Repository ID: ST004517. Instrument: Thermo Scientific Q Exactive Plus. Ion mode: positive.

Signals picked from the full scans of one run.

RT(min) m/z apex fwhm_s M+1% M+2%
14.07 978.2430 5.5e5 3 - -
14.08 588.3732 2.3e6 3 40 9
14.08 737.5010 2.0e6 3 41 -
14.08 81.3929 1.1e6 2 - -
14.08 570.4203 1.1e6 5 - -
14.08 468.3525 6.9e5 5 - -
14.08 715.5193 5.2e5 3 57 -
14.08 81.3917 4.7e5 3 - -
14.10 526.3940 1.2e6 13 25 -
14.10 484.3652 9.0e5 9 - -
14.10 513.3683 5.4e5 5 57 -
14.10 529.3809 4.8e5 3 - -
14.11 544.3467 3.5e6 3 33 25
14.11 693.4746 3.5e6 4 39 -
14.11 671.4926 1.2e6 4 - -
14.11 507.3673 1.0e6 4 48 -
14.11 549.3021 6.9e5 2 - -
14.11 709.4484 5.1e5 3 34 -
14.11 430.2947 4.7e5 3 - -
14.12 424.3259 9.1e5 5 - -
14.12 539.4143 9.0e5 5 - -
14.12 774.5548 6.2e5 5 - -
14.13 627.4663 2.4e6 3 - -
14.13 818.5815 1.9e6 6 48 -
14.13 485.3549 1.6e6 5 56 -
14.13 665.4225 6.7e5 4 41 -
14.13 689.4918 4.8e5 8 92 -
14.15 200.2005 2.0e6 3 12 -
14.15 505.2759 2.0e6 6 - -
14.15 518.3734 9.3e5 5 - -
14.15 484.8672 6.4e5 8 - -
14.16 463.3417 2.8e6 3 57 -
14.16 394.3154 1.3e6 4 - -
14.16 380.3000 1.2e6 3 - -
14.16 184.9853 1.0e6 34 - -
14.16 730.5296 1.0e6 3 - -
14.16 399.2710 7.7e5 3 - -
14.16 744.5087 6.5e5 6 42 -
14.16 122.0962 5.8e5 89 - -
14.16 200.9953 4.5e5 15 - -
14.17 583.4405 3.5e6 3 32 -
14.17 441.3288 3.4e6 5 53 -
14.17 482.3675 1.6e6 6 23 -
14.17 621.3958 8.6e5 3 39 -
14.17 443.2970 5.4e5 5 - -
14.19 686.5034 2.7e6 3 41 -
14.19 438.3417 1.5e6 6 32 -
14.19 427.3564 1.2e6 4 30 -
14.19 165.0907 1.1e6 5 - -
14.19 492.3626 1.0e6 6 - -
14.19 864.6238 7.1e5 3 - -
14.19 445.3262 5.1e5 10 - -
14.20 445.3666 2.4e6 3 30 -
14.20 584.4720 1.7e6 2 - -
14.20 820.5971 1.6e6 4 44 -
14.20 419.3158 1.4e6 4 42 -
14.20 577.3701 1.3e6 2 - -
14.20 614.4458 1.0e6 6 - -
14.20 667.4779 8.8e5 6 64 -
14.20 336.2738 8.7e5 4 - -
14.20 658.4719 7.5e5 4 31 -
14.20 421.7936 6.3e5 3 - -
14.21 510.3987 3.0e6 4 38 -
14.21 570.4196 1.8e6 4 27 -
14.21 906.6697 1.7e6 7 55 -
14.21 141.9583 1.4e6 24 - -
14.21 645.4654 1.1e6 6 61 -
14.21 690.4396 6.2e5 4 - -
14.21 129.9873 6.1e5 16 - -
14.21 816.5658 5.0e5 6 - -
14.21 186.9807 4.5e5 23 - -
14.23 776.5707 3.8e6 3 39 -
14.23 182.9849 3.6e6 23 8 -
14.23 540.4453 3.5e6 4 31 -
14.23 453.8389 2.3e6 9 45 -
14.23 470.3496 1.7e6 5 52 -
14.23 533.3435 1.1e6 3 - -
14.23 646.4142 1.0e6 3 54 -
14.23 623.4517 1.0e6 7 57 -
14.23 138.9950 8.8e5 23 - -
14.23 128.1018 7.6e5 2 - -
14.23 513.3665 6.1e5 4 - -
14.23 455.3328 5.9e5 3 - -
14.23 781.5266 5.0e5 4 - -
14.24 464.8299 1.3e6 9 58 -
14.24 602.3873 1.0e6 3 - -
14.24 128.1431 7.6e5 72 - -
14.24 501.3537 5.5e5 3 - -
14.24 97.4242 5.5e5 8 - -
14.24 558.3984 5.3e5 12 - -
14.24 99.0135 5.2e5 13 - -
14.25 448.3368 1.6e6 7 51 -
14.25 89.0584 5.3e5 9 - -
14.27 693.4740 1.1e6 4 - -
14.27 431.3507 9.4e5 2 - -
14.27 536.3884 9.1e5 4 50 -
14.27 558.3627 8.9e5 4 - -
14.27 489.3173 8.1e5 3 - -
14.27 142.1588 8.0e5 53 - -
14.27 117.0954 6.0e5 3 - -
14.27 111.5216 5.6e5 10 - -
14.27 136.0213 5.6e5 55 - -
14.28 85.1001 1.4e6 7 - -
14.28 423.3617 1.4e6 3 - -
14.28 466.3279 1.2e6 5 - -
14.28 601.4389 8.7e5 9 78 -
14.28 559.3812 7.7e5 3 - -
14.29 649.4482 2.7e6 3 40 -
14.29 482.3675 1.8e6 4 - -
14.29 834.6126 1.4e6 6 35 -
14.29 526.3131 1.2e6 5 31 -
14.29 85.1015 1.1e6 6 - -
14.29 788.5347 7.8e5 5 39 -
14.29 832.5965 7.2e5 6 37 -
14.29 97.4232 6.9e5 13 - -
14.29 438.3775 6.7e5 3 - -
14.29 446.3264 6.1e5 6 - -
14.29 608.4275 5.7e5 4 60 -
14.29 338.3411 5.4e5 63 - -
14.29 627.4655 4.5e5 3 - -
14.31 605.4221 2.5e6 4 39 -
14.31 514.3757 2.3e6 4 64 -
14.31 579.4254 1.2e6 7 55 -
14.31 514.3362 1.1e6 3 - -
14.32 408.3676 2.2e6 3 20 -
14.32 461.3444 1.5e6 9 68 -
14.32 515.3545 1.4e6 3 33 -
14.32 174.1275 7.2e5 130 - -
14.32 263.2366 6.6e5 3 - -
14.32 110.5215 5.4e5 6 - -
14.32 452.8309 5.3e5 9 74 -
14.32 583.4405 5.2e5 3 - -
14.33 492.3625 3.4e6 4 62 -
14.33 228.2319 2.3e6 3 - -
14.33 790.5867 2.1e6 6 45 13
14.33 355.2836 1.4e6 3 - -
14.33 539.4144 1.2e6 3 - -
14.33 564.4021 5.4e5 6 - -
14.33 463.8224 5.4e5 6 55 -
14.33 467.3296 4.6e5 7 - -
14.34 471.3282 3.4e6 3 - -
14.34 551.2637 3.3e6 3 40 -
14.34 495.3881 1.8e6 3 - -
14.34 438.3416 1.3e6 3 - -
14.34 540.4449 7.2e5 4 - -
14.34 734.4695 5.2e5 9 45 -
14.36 451.3621 3.3e6 4 29 -
14.36 333.1506 8.7e5 3 - -
14.36 472.8273 7.7e5 4 - -
14.36 364.3414 7.6e5 2 - -
14.36 922.6653 4.7e5 3 - -
14.36 179.1274 4.6e5 3 - -
14.37 557.4129 1.1e6 9 71 -
14.37 690.4404 1.0e6 3 39 -
14.37 470.3110 7.7e5 2 - -
14.37 498.3625 7.6e5 9 63 -
14.37 607.2536 7.3e5 3 - -
14.37 475.2658 5.3e5 2 - -
14.37 723.5401 4.5e5 36 - -
14.38 427.3024 2.7e6 3 20 -
14.38 878.6384 1.4e6 3 46 -
14.38 535.3990 1.3e6 9 54 -
14.38 876.6234 1.2e6 6 53 -
14.38 450.8147 8.8e5 3 66 -
14.38 439.8238 8.2e5 4 46 -
14.38 450.3784 6.4e5 3 - -
14.40 646.4146 1.2e6 2 41 -
14.40 650.3821 6.8e5 3 - -
14.40 520.3755 5.4e5 6 54 -
14.41 426.3238 3.4e6 3 47 -
14.41 834.6132 3.1e6 3 45 12
14.41 428.8017 1.2e6 3 - -
14.41 100.1119 8.1e5 163 - -
14.41 417.8107 7.9e5 3 45 -
14.41 242.2476 4.9e5 2 - -
14.42 602.3888 1.3e6 6 33 -
14.42 383.2763 8.9e5 3 - -
14.42 607.4191 5.5e5 3 55 -
14.42 526.3945 4.9e5 5 - -
14.44 795.5427 5.8e5 2 48 -
14.44 663.4643 5.7e5 5 - -
14.45 205.1053 6.0e5 3 18 -
14.45 355.2838 5.1e5 3 - -
14.45 263.2368 4.6e5 3 - -
14.46 275.2579 1.5e6 3 - -
14.46 297.2399 1.1e6 4 - -
14.46 420.2140 1.0e6 3 - -
14.46 482.3681 6.7e5 3 - -
14.48 334.2949 1.4e6 3 - -
14.48 591.3168 1.4e6 6 39 7
14.48 558.3628 1.3e6 3 30 -
14.48 513.3867 9.2e5 10 58 -
14.48 751.5168 7.2e5 3 47 -
14.48 484.4717 6.3e5 10 31 -
14.48 82.9502 4.6e5 3 - -
14.49 656.4933 4.9e5 4 - -
14.50 707.4904 1.2e6 3 35 -
14.50 438.3420 8.3e5 4 17 -
14.50 540.4096 5.3e5 10 30 -
14.53 663.4643 1.9e6 4 35 -
14.53 514.3365 1.2e6 3 - -
14.53 470.3500 1.1e6 3 43 -
14.53 612.4672 9.3e5 3 38 -
14.53 519.2921 5.9e5 3 - -
14.53 385.3460 5.2e5 3 - -
14.53 744.5458 5.1e5 3 42 -
14.54 394.3159 8.8e5 3 - -
14.54 496.3834 5.6e5 10 - -
14.54 964.7121 5.4e5 10 46 17
14.54 652.4732 5.4e5 10 38 -
14.54 674.4860 5.3e5 8 59 -
14.56 595.2904 2.3e6 3 40 -
14.56 482.8599 1.2e6 10 57 -
14.56 448.3368 1.1e6 4 51 -
14.56 700.5192 6.5e5 3 48 -
14.57 619.4380 2.5e6 3 34 9
14.57 597.4563 4.7e5 3 32 -
14.57 569.4442 4.5e5 3 - -
14.57 311.1637 4.4e5 3 - -
14.58 531.2730 2.2e6 3 40 -
14.58 493.8510 1.2e6 10 55 -
14.58 576.3310 7.4e5 3 47 -
14.60 656.4932 1.3e6 4 41 -
14.60 553.4301 9.1e5 3 31 -
14.60 790.5872 7.5e5 4 46 -
14.60 350.2897 6.7e5 3 - -
14.60 584.4360 5.5e5 3 - -
14.60 598.4877 5.0e5 3 - -
14.61 490.3653 1.9e6 8 47 -
14.61 608.9479 5.0e5 9 46 -
14.62 612.4672 2.9e6 3 35 -
14.62 746.5611 1.8e6 3 44 -
14.62 630.4593 6.7e5 9 77 -
14.62 551.2643 4.5e5 2 - -
14.64 509.4039 1.6e6 4 28 -
14.64 540.4095 9.5e5 3 - -
14.64 428.3155 9.0e5 4 - -
14.64 554.4619 9.0e5 4 26 -
14.65 702.5350 2.7e6 4 37 -
14.65 256.2632 1.2e6 4 - -
14.65 608.4465 7.1e5 9 33 -
14.65 543.3968 4.7e5 4 58 -
14.65 492.8433 4.5e5 8 49 -
14.66 465.3778 3.4e6 3 28 -
14.66 110.0198 1.8e6 8 - -
14.66 510.4355 1.5e6 3 31 -
14.66 527.3836 9.9e5 8 66 -
14.66 586.4332 9.0e5 8 60 -
14.66 455.3446 7.8e5 5 45 -
14.66 663.4648 4.9e5 3 - -
14.66 85.1002 4.5e5 8 - -
14.67 496.3832 1.2e6 3 - -
14.67 521.3833 7.9e5 4 52 -
14.67 564.9220 5.1e5 8 42 -
14.67 129.9874 4.5e5 17 - -
14.69 529.3702 4.6e5 5 - -
14.70 421.3515 2.9e6 4 25 -
14.70 466.4092 1.3e6 4 28 -
14.70 606.3921 1.0e6 3 40 8
14.70 934.6651 7.3e5 8 52 -
14.70 394.3315 5.6e5 5 31 -
14.71 476.3499 1.3e6 7 56 -
14.71 499.3704 1.1e6 4 60 -
14.71 564.4202 7.8e5 9 28 -
14.71 485.3440 7.1e5 4 28 -
14.71 804.6025 5.0e5 6 45 -
14.73 452.3573 7.2e5 3 24 -
14.73 626.4253 4.6e5 3 36 -
14.74 399.3075 2.5e6 5 23 3
14.74 377.3256 2.5e6 6 19 -
14.74 477.3572 1.6e6 4 48 -
14.74 563.2643 5.8e5 4 39 -
14.74 282.1360 5.8e5 2 51 -
14.75 455.3445 1.2e6 3 52 -
14.75 441.3179 8.5e5 4 24 -
14.77 436.3627 3.3e6 4 25 -
14.78 549.2485 1.3e6 2 33 -
14.78 191.1792 8.6e5 4 14 -
14.78 595.2905 8.3e5 3 40 -
14.78 464.3576 4.9e5 2 26 -
14.80 282.2790 6.3e5 2 - -
14.80 848.6294 5.8e5 4 47 11
14.81 392.3369 1.1e6 3 20 -
14.82 804.6033 1.1e6 4 46 13
14.83 457.3672 6.7e5 6 37 -
14.83 357.2998 4.8e5 2 - -
14.86 760.5771 1.4e6 4 42 12
14.87 333.2998 2.7e6 4 19 2
14.87 350.3263 1.9e6 4 20 3
14.87 355.2817 1.1e6 4 20 -
14.88 316.2846 2.5e6 3 19 -
14.88 457.3497 6.7e5 3 26 28
14.88 716.5507 3.0e6 3 41 11
14.90 348.3106 4.4e5 3 20 -
14.92 536.2772 1.6e6 4 - -
14.92 522.8717 7.6e5 7 60 -
14.94 519.3864 1.3e6 8 63 -
14.94 698.4978 6.0e5 8 53 14
14.95 297.2786 6.7e5 3 - -
14.95 511.8810 6.4e5 9 55 -
14.96 633.4537 7.5e5 4 40 -
14.96 659.4804 4.5e5 9 71 -
14.97 685.4343 5.6e5 5 49 15
14.97 626.4826 4.9e5 4 40 -
14.97 637.4675 4.8e5 10 76 -
14.99 589.4275 1.3e6 4 34 8
15.00 556.4049 6.3e5 10 65 -
15.01 505.3707 2.4e6 6 51 -
15.01 582.4565 7.0e5 3 36 -
15.02 545.4014 1.8e6 4 31 6
15.02 504.3629 5.4e5 6 65 -
15.03 615.4545 6.3e5 10 63 -
15.04 538.4305 7.9e5 4 32 -
15.05 501.3755 2.7e6 4 31 6
15.05 556.5294 1.1e6 13 40 8
15.08 144.9821 2.0e6 7 - -
15.08 494.4048 9.0e5 4 28 -
15.08 593.4414 5.9e5 9 62 -
15.11 457.3496 1.8e6 4 25 4
15.19 144.9820 1.3e6 6 - -
15.19 328.3209 1.2e6 3 19 -
15.19 308.2947 7.5e5 2 21 -
15.19 146.9802 5.9e5 8 - -
15.19 571.4285 4.5e5 9 67 -
15.23 680.4793 8.6e5 5 - -
15.23 663.4525 7.1e5 5 44 -
15.24 512.5028 3.4e6 12 34 6
15.24 408.3678 1.2e6 5 24 4
15.24 338.3413 6.6e5 5 21 -
15.24 413.3232 5.5e5 4 23 -
15.25 427.3564 2.2e6 3 31 5
15.25 485.3592 1.8e6 3 31 5
15.25 384.3467 1.7e6 5 24 3
15.25 406.3286 1.4e6 4 24 4
15.25 445.3669 1.1e6 3 34 -
15.28 548.4071 8.6e5 4 63 -
15.28 730.5660 4.5e5 5 43 9
15.29 549.4145 2.5e6 4 57 -
15.29 144.9820 1.1e6 3 - -
15.29 534.3913 1.1e6 4 59 -
15.29 533.3836 4.4e5 4 56 -
15.31 686.5400 7.1e5 4 39 9
15.34 445.3669 4.4e5 4 34 6
15.35 642.5138 1.2e6 4 36 8
15.36 593.2747 1.3e6 2 38 8
15.38 598.4879 1.5e6 4 34 7
15.43 554.4622 1.7e6 5 32 6
15.48 510.4359 1.1e6 4 30 6
15.54 144.9821 5.7e5 18 - -
15.60 535.2696 1.4e6 4 36 7
15.68 578.4360 1.1e6 9 68 -
15.68 563.4128 6.9e5 5 64 -
15.73 284.2946 1.4e6 3 20 2
16.19 607.4575 5.1e5 11 27 2
17.11 144.9821 6.2e5 25 - -
17.24 144.9821 5.3e5 14 - -
17.45 144.9821 5.7e5 2 - -
17.65 144.9821 8.4e5 9 - -
17.76 144.9821 7.1e5 4 - -
17.84 144.9821 8.2e5 3 - -
17.95 144.9821 1.4e6 7 - -
17.95 146.9803 9.8e5 4 - -
17.99 144.9820 2.8e6 3 - -
17.99 146.9802 1.3e6 3 - -
18.01 90.9765 9.2e5 3 - -
18.03 86.0601 1.0e6 6 - -
18.03 540.5340 8.0e5 7 36 -
18.05 129.9874 2.0e6 6 - -
18.05 265.9623 1.5e6 3 - -
18.05 104.0705 7.6e5 3 - -
18.05 87.0441 6.7e5 3 - -
18.06 122.0962 3.5e6 6 - -
18.06 123.0802 1.6e6 7 - -
18.06 128.1068 1.6e6 7 - -
18.06 90.0912 1.3e6 3 - -
18.06 194.1173 1.3e6 3 - -
18.06 138.0912 7.7e5 3 - -
18.06 103.9553 6.8e5 4 - -
18.06 139.0500 5.7e5 5 - -
18.06 104.1068 5.6e5 2 - -
18.06 156.1383 5.2e5 5 - -
18.06 108.0806 5.1e5 6 - -
18.06 88.1120 4.6e5 5 - -
18.07 186.9807 2.6e6 5 - -
18.07 224.1278 2.6e6 3 - -
18.07 274.2736 9.3e5 3 - -
18.09 207.0171 3.4e6 5 6 30
18.09 205.0168 2.9e6 5 - -
18.09 223.9880 2.5e6 10 - -
18.09 138.9950 2.3e6 4 - -
18.09 181.9879 1.4e6 4 - -
18.09 90.5257 1.2e6 6 - -
18.09 109.5151 8.7e5 8 - -
18.09 101.5085 8.4e5 6 - -
18.09 181.0141 6.9e5 5 - -
18.09 180.9894 6.4e5 5 - -
18.09 140.9613 6.3e5 4 - -
18.09 330.9150 5.3e5 3 - -
18.09 289.8885 5.2e5 2 - -
18.09 287.8882 5.0e5 8 - -
